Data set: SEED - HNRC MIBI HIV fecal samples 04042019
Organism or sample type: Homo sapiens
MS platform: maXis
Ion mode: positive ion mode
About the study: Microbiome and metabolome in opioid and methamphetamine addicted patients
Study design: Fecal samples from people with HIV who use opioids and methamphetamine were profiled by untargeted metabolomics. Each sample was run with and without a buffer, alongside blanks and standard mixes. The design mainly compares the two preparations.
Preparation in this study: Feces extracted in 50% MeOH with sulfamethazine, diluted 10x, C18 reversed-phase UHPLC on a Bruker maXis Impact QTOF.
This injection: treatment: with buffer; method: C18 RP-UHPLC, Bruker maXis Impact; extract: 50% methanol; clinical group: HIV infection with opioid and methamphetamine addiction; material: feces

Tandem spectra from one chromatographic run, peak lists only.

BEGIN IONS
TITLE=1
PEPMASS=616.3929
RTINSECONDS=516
128.9559 6
149.1361 6
248.9811 9
269.9375 10
274.9371 7
277.2208 6
300.8032 8
310.9379 7
311.9619 6
329.9627 7
331.9606 14
333.9509 5
351.9640 6
353.9626 5
365.2549 5
373.9745 6
393.9776 31
411.9897 6
413.9845 21
415.9681 9
455.9893 20
457.9794 6
476.0012 24
477.9925 40
540.0140 67
558.0217 24
616.3915 100
END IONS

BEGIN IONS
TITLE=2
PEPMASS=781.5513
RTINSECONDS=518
87.0469 3
89.0587 2
117.0913 3
128.9551 2
133.0871 3
135.1178 2
266.2603 3
331.1785 2
465.2800 2
779.1123 2
781.5540 100
END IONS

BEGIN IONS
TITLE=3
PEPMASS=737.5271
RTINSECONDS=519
131.0712 1
133.0871 3
144.0789 2
149.0981 1
240.2658 1
311.1343 1
669.4252 1
733.9630 1
734.4675 1
735.4565 1
737.5264 100
END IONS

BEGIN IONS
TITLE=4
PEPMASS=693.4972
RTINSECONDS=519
226.2575 1
233.1929 1
268.2779 2
277.2222 2
314.1701 1
327.2249 1
357.2828 2
522.5331 1
667.4290 1
689.9484 2
690.4333 6
690.9391 6
691.4387 2
691.9467 1
693.4991 100
END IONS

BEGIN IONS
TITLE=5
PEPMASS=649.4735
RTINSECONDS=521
82.9473 1
133.0852 1
193.1329 1
226.2575 9
227.2638 1
262.2701 1
264.2739 2
265.2722 1
268.2794 12
269.2797 2
277.2194 3
278.2227 1
327.2296 3
328.2388 1
330.2498 1
547.8414 1
611.5082 4
612.5170 1
645.9218 1
646.4085 13
646.9037 8
647.4080 4
647.9122 1
649.4741 100
END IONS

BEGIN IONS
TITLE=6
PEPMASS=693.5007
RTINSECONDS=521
165.0915 2
226.2567 24
227.2600 3
233.1931 8
268.2795 20
269.2837 7
277.2240 5
321.2441 2
522.5402 2
690.4314 6
690.5237 3
690.9347 4
693.5027 100
END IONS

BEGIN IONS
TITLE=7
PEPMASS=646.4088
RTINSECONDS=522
89.0609 19
121.0678 10
133.0898 28
147.0840 7
165.0945 20
175.1085 7
177.1138 12
226.2572 40
233.1924 23
254.2161 9
262.2576 19
264.2707 23
268.2780 25
269.2871 9
277.2202 19
282.2828 13
327.2320 17
328.2400 8
329.2536 8
403.2422 14
515.3717 27
516.3657 13
537.3528 7
546.8389 10
547.3436 8
589.5226 7
611.5157 15
644.5298 8
646.4097 100
END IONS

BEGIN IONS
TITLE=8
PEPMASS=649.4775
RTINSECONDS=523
80.9471 3
90.0555 2
147.0833 3
184.8943 4
226.2569 23
227.2596 5
233.1952 3
264.2697 8
265.2751 3
268.2807 13
269.2830 4
277.2209 6
327.2317 8
329.2492 5
611.5102 6
612.5093 7
646.4171 17
646.9091 11
647.4181 9
647.9095 3
649.4753 100
END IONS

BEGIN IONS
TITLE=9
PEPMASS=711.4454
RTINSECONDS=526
89.0617 1
121.0690 3
133.0911 2
147.0822 1
165.0941 3
184.0805 1
233.1146 1
233.1943 5
234.2019 1
235.1358 1
277.2247 5
278.2310 1
282.6924 1
289.1807 1
311.1907 1
311.6948 1
321.2503 1
326.2101 1
333.2039 1
355.2168 2
363.1853 1
377.2322 1
407.2163 1
536.5697 1
537.5609 1
539.2965 1
681.4293 1
681.9287 2
682.4224 1
682.9371 1
691.4798 1
708.4832 1
708.9715 2
709.4669 3
711.4449 100
END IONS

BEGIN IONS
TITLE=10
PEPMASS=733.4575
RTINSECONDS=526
89.0622 2
121.0673 3
133.0882 3
163.1128 3
165.0937 4
226.2575 17
233.1966 12
264.2763 19
265.2778 4
268.2816 24
277.2213 9
306.2623 3
306.2989 17
307.2952 2
333.2014 3
355.7200 3
357.2912 3
363.1974 2
414.3089 4
451.2387 4
611.5078 3
689.4336 3
689.9326 3
690.4426 2
703.4500 3
730.9873 3
731.4854 4
733.4572 100
END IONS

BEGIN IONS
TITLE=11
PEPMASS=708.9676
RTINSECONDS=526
89.0622 17
103.0453 10
121.0679 56
133.0893 42
147.0835 13
149.1003 20
165.0933 36
166.0973 11
177.1151 32
209.1243 11
233.1974 53
234.2012 11
257.1054 14
277.2229 100
278.2281 13
282.1874 13
311.1918 24
311.6910 18
333.2050 39
333.7045 17
355.2184 21
355.7215 21
363.1864 12
377.2310 18
377.7376 18
407.2140 37
451.2356 30
463.2789 10
495.2692 17
509.2411 10
537.5568 12
553.2724 13
681.4379 16
681.9382 16
682.4438 12
708.9638 27
END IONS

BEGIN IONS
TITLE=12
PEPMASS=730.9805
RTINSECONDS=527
121.0670 18
144.0826 16
163.1141 12
165.0946 16
175.0985 19
184.0803 38
233.1905 27
264.2732 52
277.2247 44
282.2854 12
306.2976 100
307.3018 19
319.2355 14
329.2489 27
333.2070 14
337.2619 13
355.2675 16
357.2826 20
363.1841 14
377.2374 22
414.3102 38
415.3159 19
428.3832 13
430.3091 21
451.2394 13
611.5074 31
612.5179 15
689.4345 53
689.9247 42
690.4269 17
727.4714 18
729.4340 15
END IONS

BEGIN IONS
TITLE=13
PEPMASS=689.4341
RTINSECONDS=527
121.0688 2
133.0898 1
147.0849 1
165.0952 2
177.1192 1
233.1960 5
234.2044 1
268.2823 2
277.2234 4
278.2278 1
282.1916 1
289.1765 1
289.6849 1
311.1919 3
311.6910 1
323.2659 1
329.2514 2
333.2058 3
333.7078 1
355.2195 3
355.7207 1
363.1844 1
377.2329 2
407.2130 2
451.2415 3
452.2434 1
495.2667 1
659.4166 2
659.9189 1
686.4625 1
686.9582 2
687.4584 2
689.4332 100
END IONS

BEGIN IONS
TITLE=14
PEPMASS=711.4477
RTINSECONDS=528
87.0449 1
89.0624 3
121.0679 4
133.0886 4
135.0840 1
140.0724 1
147.0855 2
149.0995 1
221.1489 1
233.1980 8
234.2006 3
255.1648 1
277.2232 5
278.2265 1
282.1870 1
311.1912 2
333.2101 2
333.7009 2
335.2261 1
353.2722 1
355.2199 1
377.2397 2
377.7286 1
399.2508 2
407.2159 3
409.2214 1
451.2427 2
467.3100 1
667.4235 1
682.4413 2
691.4822 2
708.4849 2
708.9738 3
709.4728 3
709.5170 3
711.4478 100
END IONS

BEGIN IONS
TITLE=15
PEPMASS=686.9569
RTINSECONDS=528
87.0457 9
89.0614 17
121.0682 34
133.0897 32
147.0856 30
149.1004 15
165.0948 39
175.0997 14
233.1964 100
234.2025 14
259.2152 10
277.2227 64
278.2256 14
289.1790 17
311.1931 45
311.6999 11
329.2537 33
333.2065 35
333.7086 17
334.2162 11
355.2198 19
355.7213 13
363.1873 19
377.2348 25
377.7299 9
378.2367 8
399.2491 11
407.2158 42
451.2462 33
452.2453 12
495.2709 16
553.2767 13
659.4185 16
659.9243 15
686.9571 35
END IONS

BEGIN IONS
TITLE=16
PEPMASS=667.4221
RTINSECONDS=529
89.0622 1
121.0687 2
133.0904 1
147.0847 1
149.1008 1
165.0970 2
233.1967 6
234.2002 1
267.1678 1
271.1611 1
277.2244 4
278.2289 1
289.1804 1
294.2132 1
311.1943 2
311.6983 1
327.2401 1
333.2071 2
333.7100 1
355.2193 2
363.1855 1
377.2337 1
407.2166 2
451.2462 1
495.2747 1
524.5189 1
553.2767 1
612.5215 1
637.4142 1
664.9415 2
665.4421 1
667.4227 100
END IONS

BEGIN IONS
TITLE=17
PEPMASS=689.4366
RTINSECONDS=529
89.0630 2
121.0704 2
133.0905 1
147.0845 2
159.1237 1
165.0940 1
184.0805 2
209.1291 1
226.2605 3
233.1960 6
234.1998 2
268.2827 3
277.2265 4
289.1826 2
311.1899 2
315.1862 1
323.2405 1
329.2519 2
333.2067 3
355.2248 3
355.7228 2
399.2515 1
407.2194 2
451.2456 2
645.9094 1
659.4260 2
659.9290 1
686.4302 1
686.9558 1
687.4694 1
689.4367 100
END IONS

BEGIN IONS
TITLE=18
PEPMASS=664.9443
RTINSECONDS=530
87.0462 11
89.0626 20
103.0419 9
121.0683 45
133.0903 23
147.0851 24
165.0942 21
191.1145 7
233.1959 100
234.2027 17
277.2231 70
278.2296 7
289.1789 25
289.6841 8
311.1916 16
311.6945 13
333.2103 18
333.7081 12
355.2198 23
355.7213 10
363.1883 15
364.1981 7
377.2342 13
399.2516 11
407.2136 26
408.2219 8
451.2393 24
452.2422 7
495.2701 11
522.4999 12
524.5154 21
647.4599 9
END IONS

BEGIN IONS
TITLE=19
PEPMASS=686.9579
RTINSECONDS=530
87.0478 50
121.0666 63
133.0916 46
147.0824 42
165.0990 66
193.1325 40
233.1973 84
277.2219 88
311.6964 48
323.2371 39
377.7374 71
407.2108 42
645.4016 100
645.9228 77
659.4239 43
659.9204 41
670.5729 37
683.4407 38
685.4282 61
END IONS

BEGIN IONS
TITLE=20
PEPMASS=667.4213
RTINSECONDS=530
87.0471 1
89.0622 1
121.0707 1
131.0738 1
133.0903 1
147.0827 1
165.0944 1
177.1192 1
233.1968 4
234.2043 2
240.2737 1
241.2787 1
277.2240 3
278.2261 1
282.2971 3
289.1781 1
311.1957 2
329.2534 1
333.2076 2
333.7116 1
355.2214 2
355.7228 1
363.1876 1
399.2465 1
407.2145 2
451.2451 4
455.2679 1
495.2698 1
524.5162 2
525.5328 1
553.2793 1
611.5121 1
637.4144 1
647.4460 1
665.4531 1
667.4223 100
END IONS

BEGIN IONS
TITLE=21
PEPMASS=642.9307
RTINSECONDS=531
103.0422 17
121.0678 53
147.0846 23
149.1026 13
165.0955 42
191.1130 11
199.0994 10
211.1382 11
233.1967 100
234.2004 18
259.2100 11
264.2749 13
267.1648 11
277.2231 48
278.2228 12
289.1805 24
289.6797 13
311.1948 26
333.2064 40
333.7102 12
355.2205 26
355.7188 13
363.1901 21
399.2516 10
407.2148 18
451.2473 30
452.2469 13
467.3148 10
495.2628 14
553.2745 10
615.4015 11
642.9304 13
END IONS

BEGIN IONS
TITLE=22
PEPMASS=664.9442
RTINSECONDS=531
89.0616 31
121.0672 19
131.0785 13
133.0903 48
135.1195 17
163.1161 13
165.0965 16
177.1365 18
233.1950 67
234.2027 16
240.2754 82
277.2239 100
282.3002 34
289.1794 21
311.2071 15
311.6922 14
321.2478 17
329.2560 17
355.2197 21
407.2192 32
496.2695 14
522.5082 40
523.5084 17
524.5222 58
525.5291 47
535.3297 14
611.5127 35
623.3983 33
637.9084 13
647.4508 24
661.4331 25
664.9489 17
END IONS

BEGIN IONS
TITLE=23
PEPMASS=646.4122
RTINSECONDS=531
121.0685 4
133.0876 2
147.0841 4
165.0956 3
233.1963 12
264.2789 2
277.2250 5
311.1944 2
329.2509 3
333.2097 2
333.7053 2
407.2152 3
408.2144 2
451.2429 2
611.5123 3
646.4113 100
END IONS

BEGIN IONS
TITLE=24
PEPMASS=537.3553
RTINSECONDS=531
142.0292 1
156.0794 1
256.2727 2
282.2885 4
355.0723 1
535.3400 1
537.3564 100
END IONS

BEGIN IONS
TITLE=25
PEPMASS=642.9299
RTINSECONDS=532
89.0621 24
90.9776 14
119.0880 12
121.0684 100
131.0744 17
133.0883 15
147.0841 23
149.1015 21
163.1168 18
165.0969 72
184.8978 23
233.1982 84
234.2003 38
264.2757 35
277.2232 73
278.2275 12
289.1811 40
311.1947 26
327.2337 16
333.2081 41
355.2220 29
355.2736 16
355.7253 25
407.2123 21
425.3179 13
451.2422 24
589.3453 24
615.3969 23
615.8923 16
639.4167 16
640.4236 13
641.3832 15
642.9352 18
END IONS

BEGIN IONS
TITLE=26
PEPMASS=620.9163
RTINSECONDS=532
121.0683 9
133.0887 4
147.0845 4
165.0952 5
209.1243 3
233.1960 18
240.2771 16
269.9460 4
277.2237 11
282.2985 10
287.9577 3
289.9522 6
290.9359 3
291.9491 3
309.9603 3
311.1872 4
329.9685 3
331.9648 8
333.9589 3
351.9703 10
352.9525 3
353.9677 5
393.9839 17
395.9771 4
413.9904 12
415.9843 10
451.2402 3
455.9999 22
458.0001 7
476.0074 20
478.0022 37
540.0207 100
541.0223 11
553.2762 3
558.0317 31
559.0327 7
END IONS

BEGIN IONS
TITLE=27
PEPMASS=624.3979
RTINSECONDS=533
331.9641 1
351.9694 1
393.9833 3
413.9888 2
415.9844 1
456.0009 2
476.0061 3
478.0013 5
540.0205 13
541.0218 1
558.0323 5
622.0455 100
624.3972 11
END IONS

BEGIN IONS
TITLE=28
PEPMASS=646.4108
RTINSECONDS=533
165.0949 8
233.1965 10
262.2603 4
264.2764 19
266.2913 9
267.2954 6
277.2218 13
327.2368 16
329.2519 10
333.2032 4
355.2682 6
611.5194 16
612.5225 4
643.4329 5
646.4120 100
END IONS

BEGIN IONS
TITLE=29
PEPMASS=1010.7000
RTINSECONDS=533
133.0890 1
254.2189 7
255.2218 2
256.2279 1
277.2276 1
280.2813 2
298.2393 1
299.2474 3
623.4042 1
807.5645 1
808.5649 1
989.7238 2
990.7440 2
1006.6810 4
1007.6815 2
1010.7012 100
END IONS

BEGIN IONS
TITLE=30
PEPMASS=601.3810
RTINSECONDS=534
121.0681 2
135.1213 1
147.0851 1
165.0962 2
233.1963 3
234.1998 1
266.2898 1
277.2249 2
278.2260 1
289.1788 1
311.1938 1
363.1925 1
407.2185 1
451.2436 1
463.2797 1
465.2230 1
495.2715 1
509.2506 1
545.3203 1
601.3799 100
END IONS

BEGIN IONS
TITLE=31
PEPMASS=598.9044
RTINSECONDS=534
89.0634 10
121.0685 30
122.0724 10
133.0895 11
135.0849 12
147.0839 25
165.0957 25
191.0983 9
199.1023 9
233.1974 100
234.1997 10
277.2235 54
289.1814 15
289.6814 19
311.1921 35
311.6923 10
321.2491 12
333.2074 15
333.7115 15
363.1852 11
407.2159 19
451.2422 18
452.2433 11
463.2795 13
465.2272 16
495.2662 10
509.2504 12
510.2520 10
545.3162 22
553.2850 12
597.3001 9
597.3615 12
END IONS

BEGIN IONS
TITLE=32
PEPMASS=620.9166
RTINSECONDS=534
121.0693 3
125.9972 4
147.0838 3
186.9706 3
233.1965 7
240.2773 10
248.9890 2
277.2261 4
282.2993 4
287.9568 2
289.9517 5
290.9346 4
291.9463 5
329.9696 2
331.9648 11
333.9605 4
351.9708 6
352.9556 4
353.9656 4
371.9764 3
373.9761 5
391.9846 3
393.9798 17
395.9815 4
413.9901 12
415.9860 12
456.0006 20
458.0003 6
476.0079 21
478.0024 37
479.0041 4
540.0223 100
541.0266 12
558.0327 28
559.0383 3
602.0418 3
END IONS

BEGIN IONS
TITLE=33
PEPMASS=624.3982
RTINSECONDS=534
331.9643 1
393.9806 3
413.9904 1
415.9851 2
456.0018 2
476.0090 3
478.0032 5
540.0212 12
541.0250 1
558.0340 4
622.0466 100
624.3960 2
END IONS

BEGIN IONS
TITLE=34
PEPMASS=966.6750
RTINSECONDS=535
254.2204 4
255.2222 2
256.2275 1
277.2228 1
280.2836 2
298.2477 1
945.6907 2
946.7030 1
962.6523 1
963.6461 1
966.6755 100
END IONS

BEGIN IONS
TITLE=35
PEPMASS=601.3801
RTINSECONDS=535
121.0684 2
147.0849 1
165.0975 1
233.1962 5
234.2000 1
242.8566 1
266.2899 1
277.2239 3
289.1804 1
308.3089 1
311.1945 1
333.2012 1
363.1954 1
377.2313 1
407.2135 2
451.2498 1
476.2834 1
509.2515 1
545.3210 1
598.4683 1
601.3798 100
END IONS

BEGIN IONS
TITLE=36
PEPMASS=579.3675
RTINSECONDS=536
89.0636 1
121.0689 2
147.0867 1
165.0945 1
177.1168 1
209.1228 1
233.1975 3
277.2265 1
311.1945 1
451.2436 1
463.2819 1
507.3080 1
509.2493 1
523.2874 1
579.3671 100
END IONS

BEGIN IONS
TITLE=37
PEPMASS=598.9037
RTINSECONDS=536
121.0670 55
159.1246 17
165.0970 49
233.1965 100
234.2019 22
243.8584 17
266.2913 19
277.2247 39
278.2323 23
301.1366 19
311.1990 17
355.2256 16
377.2332 16
451.2486 19
495.2640 19
596.3659 27
597.3701 16
END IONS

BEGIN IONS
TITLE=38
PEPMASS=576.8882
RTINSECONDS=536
87.0460 15
121.0682 70
133.0895 19
135.0826 13
135.1200 17
147.0841 31
149.1016 14
165.0965 47
177.1210 15
233.1969 78
234.2008 15
267.1637 12
277.2248 100
289.1758 15
321.2545 19
333.2245 12
363.1810 11
407.2145 29
447.2697 20
451.2476 48
463.2887 15
465.2222 33
495.2755 17
507.3112 14
509.2524 19
510.2445 14
523.3137 12
523.8104 15
553.2762 15
END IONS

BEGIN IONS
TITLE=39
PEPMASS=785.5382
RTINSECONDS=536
131.0748 1
147.0844 2
149.0998 1
175.1021 2
175.1384 1
177.1207 2
178.1230 1
184.0787 4
188.1080 1
204.0929 1
210.1245 2
226.2600 21
227.2634 6
233.1964 4
251.1338 1
259.9063 1
268.2833 45
269.2863 9
277.2254 4
524.5136 2
606.6396 1
782.6490 20
783.1798 2
783.5482 1
783.6500 13
785.5412 100
END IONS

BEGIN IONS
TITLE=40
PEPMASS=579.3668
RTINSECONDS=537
80.9515 1
99.0840 1
109.1053 1
121.0675 2
128.9584 1
133.0891 2
147.0841 1
149.1023 1
150.0686 1
165.0967 1
175.1482 1
184.8962 1
209.1254 1
221.1476 1
228.1519 1
233.1977 4
234.2030 1
271.1587 1
277.2251 2
278.2286 1
282.2953 1
311.1930 1
363.1887 1
407.2091 1
451.2513 1
463.2678 1
465.2271 1
493.3246 1
507.3111 1
551.3403 1
579.3661 100
END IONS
